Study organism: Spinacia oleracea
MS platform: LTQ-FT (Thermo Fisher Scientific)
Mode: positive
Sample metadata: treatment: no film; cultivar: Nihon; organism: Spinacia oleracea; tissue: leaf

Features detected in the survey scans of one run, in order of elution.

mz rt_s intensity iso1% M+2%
613.160 733 3.2e5 17 8
307.585 733 1.8e5 - -
308.082 733 6.6e4 - -
153.542 733 3.9e4 - -
330.060 739 5.9e4 - -
245.077 743 5.4e4 - -
235.181 743 5.2e4 - -
346.055 749 3.3e4 - -
245.077 751 5.6e4 10 -
235.181 760 5.8e4 17 -
268.104 781 1.5e6 9 1
134.052 781 4.7e4 - -
235.180 781 4.2e4 - -
134.052 783 3.7e4 - -
235.181 792 5.9e4 17 -
284.099 821 1.1e5 10 -
235.181 823 6.4e4 17 -
323.070 829 3.7e4 - -
655.171 835 5.8e4 - -
235.181 861 6.0e4 - -
235.181 894 7.1e4 - -
198.113 898 4.0e4 - -
235.181 907 8.7e4 - -
460.194 913 6.3e4 - -
166.086 915 5.2e4 - -
166.086 916 8.2e4 - -
207.113 916 7.2e4 17 -
207.112 916 5.3e4 24 -
651.452 918 3.5e4 - -
235.181 940 8.6e4 18 -
313.138 944 3.6e4 42 -
811.419 982 8.3e4 - -
235.181 986 7.9e4 - -
645.251 994 6.1e4 29 -
465.202 1012 1.0e5 19 -
460.091 1021 6.9e4 20 -
385.186 1035 5.0e4 22 -
235.181 1040 1.1e5 - -
819.220 1040 8.3e4 38 -
965.280 1040 7.4e4 48 -
307.806 1045 4.0e5 42 -
298.463 1045 1.5e5 - -
461.206 1045 7.4e4 35 -
810.416 1047 2.2e5 - -
605.283 1052 3.4e4 34 5
205.097 1056 1.4e5 10 -
633.717 1057 1.4e5 - -
633.517 1057 1.1e5 5 -
633.316 1057 8.3e4 15 -
633.918 1057 7.6e4 - -
627.157 1072 4.4e4 - -
791.295 1076 3.5e4 76 -
791.546 1076 3.4e4 15 -
657.167 1081 3.4e5 27 6
803.226 1085 3.4e4 30 -
695.749 1091 4.6e4 - -
645.252 1091 3.5e4 32 -
695.950 1091 3.5e4 - -
833.237 1093 1.5e5 41 10
340.829 1111 2.9e5 - -
331.485 1111 1.4e5 - -
510.740 1111 4.5e4 50 -
341.498 1111 4.4e4 - -
965.280 1114 5.1e4 37 -
408.180 1116 1.7e5 18 -
699.860 1121 7.2e4 56 -
699.610 1121 6.7e4 88 -
349.695 1121 6.0e4 - -
1048.896 1121 3.9e4 - -
552.825 1121 3.9e4 - -
1048.389 1123 2.4e6 179 -
524.526 1123 2.2e5 - -
524.359 1123 1.7e5 68 -
235.181 1123 1.2e5 - -
1258.669 1123 9.9e4 - -
349.585 1123 7.5e4 - -
524.191 1123 6.4e4 - -
787.044 1123 5.8e4 60 -
349.808 1123 5.7e4 - -
786.794 1123 4.9e4 69 -
524.859 1123 4.9e4 - -
524.374 1123 4.7e4 70 -
524.540 1123 4.5e4 - -
349.474 1123 4.5e4 - -
614.243 1123 4.1e4 - -
691.017 1123 3.7e4 - -
1157.091 1125 1.3e5 201 -
691.026 1125 3.5e4 - -
634.944 1127 4.8e4 - -
235.181 1128 1.3e5 - -
1087.064 1128 5.1e4 - -
344.134 1128 3.9e4 - -
635.145 1128 3.4e4 - -
408.180 1130 1.3e5 17 -
819.221 1134 1.2e5 36 -
1029.380 1137 6.5e4 154 -
671.183 1139 3.7e4 - -
1000.704 1149 4.5e4 - -
1001.036 1149 3.3e4 - -
1043.056 1152 9.4e5 187 -
521.860 1152 7.5e4 - -
521.692 1152 7.2e4 55 -
698.044 1152 3.8e4 - -
521.525 1152 3.6e4 - -
691.004 1152 3.5e4 - -
691.010 1154 4.0e4 - -
614.233 1154 3.9e4 - -
552.812 1154 3.6e4 - -
235.181 1155 1.2e5 17 -
565.250 1155 6.9e4 - -
965.281 1155 4.0e4 48 -
1081.397 1157 3.8e4 120 -
1127.312 1159 3.7e5 54 18
420.187 1159 3.6e4 - -
458.166 1169 5.2e4 24 -
995.269 1175 3.6e4 - -
1001.374 1178 1.7e5 176 -
759.200 1178 1.6e5 34 -
469.192 1178 8.9e4 22 -
1019.381 1182 1.6e5 145 -
660.002 1182 4.0e4 - -
963.363 1186 6.3e4 106 -
691.054 1186 3.9e4 - -
552.848 1186 3.6e4 - -
789.773 1186 3.4e4 - -
789.208 1188 9.7e6 27 6
394.604 1188 3.5e5 26 -
394.611 1188 1.1e5 - -
657.168 1188 7.8e4 22 -
691.047 1188 4.6e4 - -
982.369 1189 4.5e5 167 -
789.183 1189 2.7e5 40 11
1245.102 1189 9.9e4 175 -
1473.052 1189 7.0e4 123 -
614.268 1189 3.7e4 - -
552.833 1189 3.7e4 - -
235.181 1191 1.5e5 20 -
263.076 1191 7.1e4 57 -
981.367 1191 4.6e4 100 -
585.038 1193 1.7e5 55 -
585.289 1193 1.5e5 - -
1263.780 1193 1.0e5 43 -
1263.445 1193 9.0e4 - -
1264.112 1193 9.0e4 - -
691.035 1193 6.2e4 - -
614.256 1193 5.8e4 - -
394.881 1193 4.2e4 - -
425.254 1193 4.1e4 - -
502.572 1193 3.8e4 - -
585.790 1193 3.7e4 - -
779.716 1193 3.7e4 104 -
460.695 1193 3.7e4 - -
921.370 1193 3.5e4 - -
1000.375 1195 1.3e6 159 -
500.352 1195 9.5e4 - -
500.519 1195 7.6e4 - -
500.184 1195 5.0e4 77 -
1006.050 1195 3.9e4 132 -
333.691 1195 3.8e4 - -
789.755 1195 3.5e4 - -
614.246 1197 3.5e4 - -
691.024 1197 3.3e4 - -
995.270 1199 1.9e5 54 14
688.655 1203 4.9e4 - -
602.950 1203 4.0e4 - -
1141.329 1205 2.4e5 51 20
602.700 1205 7.7e4 - -
602.825 1205 6.6e4 - -
713.231 1205 5.0e4 - -
602.575 1207 4.4e4 - -
688.512 1207 3.6e4 - -
688.942 1207 3.5e4 - -
719.305 1207 3.3e4 - -
777.100 1209 7.5e4 - -
647.668 1209 5.8e4 78 -
647.751 1209 5.8e4 - -
706.547 1209 5.8e4 - -
777.000 1209 5.6e4 - -
688.799 1209 4.3e4 - -
706.820 1209 4.0e4 - -
776.800 1209 3.6e4 146 -
863.221 1209 3.4e4 78 -
706.455 1211 9.5e4 - -
706.638 1211 7.5e4 - -
863.332 1211 5.5e4 - -
776.900 1211 5.4e4 71 -
777.200 1211 5.4e4 - -
706.729 1211 5.3e4 - -
706.911 1211 4.9e4 - -
706.364 1211 4.5e4 - -
647.584 1211 3.7e4 94 -
563.235 1214 2.1e5 26 -
657.168 1218 1.1e5 28 -
694.573 1218 8.2e4 - -
694.774 1218 6.8e4 - -
578.979 1218 4.7e4 35 -
1009.285 1218 4.4e4 54 -
694.975 1218 4.3e4 - -
694.372 1218 3.4e4 45 -
540.614 1220 3.4e4 - -
1127.314 1220 3.3e4 66 -
235.181 1222 1.3e5 - -
892.590 1224 4.0e4 63 -
892.716 1224 3.8e4 - -
714.272 1226 6.5e4 - -
649.430 1226 6.3e4 - -
906.385 1226 5.8e4 83 -
906.635 1226 5.6e4 59 -
503.250 1226 3.4e4 - -
810.918 1227 1.8e5 - -
793.635 1227 6.2e4 - -
714.473 1227 5.7e4 - -
714.373 1227 5.4e4 - -
793.524 1227 5.1e4 - -
649.704 1227 3.6e4 - -
793.859 1227 3.4e4 - -
714.172 1229 4.8e4 69 -
649.339 1229 4.1e4 - -
649.612 1231 4.8e4 - -
649.521 1231 4.6e4 - -
892.466 1231 3.8e4 79 -
773.215 1235 5.9e5 34 8
593.246 1241 6.7e4 - -
431.192 1241 5.1e4 - -
803.224 1243 1.3e7 29 7
267.748 1243 3.8e5 - -
401.612 1243 3.3e5 43 -
401.620 1243 1.7e5 - -
671.184 1243 1.2e5 31 -
347.077 1243 3.4e4 - -
1459.393 1244 2.1e5 77 31
267.745 1244 4.4e4 - -
691.010 1244 3.7e4 - -
614.235 1244 3.6e4 - -
235.181 1246 1.5e5 14 -
219.060 1246 1.3e5 29 -
657.166 1248 7.4e6 23 4
1313.333 1248 4.3e5 65 26
328.583 1248 2.2e5 - -
328.588 1248 9.4e4 - -
329.085 1248 3.6e4 - -
593.246 1252 1.1e5 27 -
685.163 1255 4.9e4 - -
1141.330 1255 3.3e4 - -
1009.284 1260 4.0e5 44 14
569.322 1260 5.4e4 - -
1047.470 1262 3.9e4 - -
607.204 1264 1.7e5 31 5
445.135 1264 1.2e5 17 -
751.246 1266 1.5e5 38 -
651.251 1268 1.3e5 28 -
633.241 1268 1.1e5 25 -
668.278 1268 4.5e4 39 -
467.159 1270 3.7e4 - -
884.650 1274 3.7e4 48 -
995.269 1276 3.5e4 43 -
769.278 1276 3.3e4 37 -
681.261 1280 1.6e5 32 8
519.208 1280 7.1e4 20 -
698.288 1280 4.9e4 32 -
743.169 1282 9.3e4 38 -
380.033 1282 5.5e4 - -
935.245 1284 1.1e6 41 11
643.324 1284 6.4e4 89 -
467.622 1284 5.4e4 38 -
1273.313 1288 4.2e4 63 29
787.195 1292 4.3e4 46 -
965.258 1294 7.2e5 42 13
235.181 1294 1.4e5 - -
633.241 1298 6.4e4 - -
599.199 1298 5.0e4 26 -
403.216 1300 7.7e4 43 -
935.245 1302 1.8e6 38 11
467.622 1302 9.9e4 33 -
451.218 1302 8.1e4 20 -
627.157 1304 1.7e5 32 -
649.235 1304 3.5e4 34 -
641.173 1310 1.2e5 34 -
965.256 1314 2.7e6 36 11
482.627 1314 1.5e5 - -
483.128 1314 4.0e4 - -
321.762 1314 3.5e4 - -
969.433 1316 1.9e5 63 -
969.180 1316 1.7e5 119 -
968.931 1316 7.8e4 - -
837.248 1318 7.2e4 37 -
671.182 1320 1.2e7 24 5
223.732 1320 3.4e5 - -
1341.365 1320 3.3e5 66 28
335.591 1320 3.1e5 23 -
335.596 1320 1.6e5 - -
224.067 1320 5.4e4 - -
691.018 1320 3.5e4 - -
958.680 1321 9.5e4 60 -
958.430 1321 8.7e4 105 -
1319.416 1321 7.1e4 72 -
958.179 1321 3.6e4 - -
649.236 1323 5.5e5 26 5
235.181 1323 1.4e5 20 -
593.246 1323 6.2e4 - -
943.322 1323 3.8e4 - -
691.029 1323 3.8e4 - -
473.203 1323 3.5e4 - -
614.250 1323 3.4e4 - -
666.263 1325 1.1e5 30 -
295.093 1325 9.9e4 14 -
937.170 1325 8.6e4 15 -
936.916 1325 6.6e4 103 -
937.669 1325 4.5e4 - -
936.668 1325 4.0e4 - -
926.417 1329 2.0e5 - -
926.167 1329 1.5e5 102 -
926.918 1329 8.7e4 - -
925.917 1329 8.1e4 - -
1118.727 1330 4.9e4 62 22
949.262 1332 5.4e5 43 13
681.261 1339 1.3e5 29 -
1009.285 1339 7.1e4 45 -
519.208 1339 5.4e4 - -
698.288 1339 3.8e4 26 -
979.273 1341 3.3e5 46 16
481.317 1341 1.1e5 28 -
445.296 1341 4.5e4 - -
949.261 1347 1.2e6 40 12
474.630 1347 5.6e4 - -
919.253 1347 3.5e4 57 14
841.353 1349 3.6e4 48 -
540.613 1353 3.6e4 - -
757.184 1355 1.3e5 36 -
1069.342 1355 7.3e4 45 16
979.271 1359 2.3e6 41 12
489.635 1359 1.2e5 35 -
996.302 1359 4.7e4 49 -
979.231 1361 1.0e5 46 -
415.216 1363 1.1e5 36 -
1281.579 1363 3.7e4 67 -
1141.272 1363 3.3e4 51 -
235.181 1365 1.4e5 16 -
841.352 1366 2.3e5 42 13
495.113 1372 2.7e6 19 1
989.222 1372 2.4e5 46 14
247.557 1372 9.4e4 - -
165.040 1372 5.5e4 17 -
333.061 1372 4.7e4 - -
1297.315 1374 9.4e4 68 -
252.087 1375 1.4e5 16 -
803.176 1375 6.7e4 37 9
415.216 1375 3.7e4 - -
803.204 1377 1.4e6 35 9
401.601 1377 6.2e4 31 -
455.192 1377 5.5e4 19 9
457.208 1379 1.5e5 21 -
965.260 1381 5.1e4 46 -
833.212 1389 3.7e6 28 7
416.606 1389 1.9e5 29 -
277.745 1389 4.7e4 - -
277.742 1389 4.6e4 - -
833.185 1391 1.0e5 62 15
839.338 1395 5.7e4 - -
677.136 1399 5.3e4 27 -
1281.578 1403 5.6e5 73 24
589.193 1403 3.4e5 34 5
235.181 1403 1.5e5 16 -
1282.082 1403 8.1e4 - -
827.409 1403 6.5e4 42 -
1298.606 1403 5.8e4 34 35
581.115 1403 4.6e4 - -
1135.521 1403 3.6e4 65 -
1119.526 1403 3.6e4 60 -
979.274 1405 7.0e4 47 -
1083.358 1405 6.8e4 54 20
695.366 1405 6.0e4 38 -
519.333 1405 4.5e4 23 -
1149.536 1408 1.5e5 60 19
467.159 1410 4.4e4 - -
609.219 1414 9.2e4 35 4
540.948 1416 3.4e4 - -
841.352 1417 4.7e4 41 -
610.285 1419 9.3e4 - -
811.420 1421 8.0e4 - -
540.613 1423 3.6e4 - -
609.282 1425 2.6e5 - -
509.130 1425 9.6e4 22 -
592.204 1426 8.5e4 31 -
448.218 1426 4.3e4 - -
431.192 1428 1.5e5 20 -
695.294 1428 4.2e4 38 -
473.202 1432 1.3e5 25 -
490.229 1432 4.8e4 31 -
721.283 1432 3.9e4 28 -
1251.568 1434 6.6e4 65 -
763.294 1434 6.0e4 39 -
291.098 1436 5.5e5 12 -
581.189 1436 1.1e5 35 -
899.374 1436 3.8e4 48 -
308.124 1436 3.7e4 - -
235.181 1437 1.3e5 - -
833.216 1439 4.8e4 35 -
1119.528 1439 3.5e4 48 -
817.219 1441 1.9e6 36 8
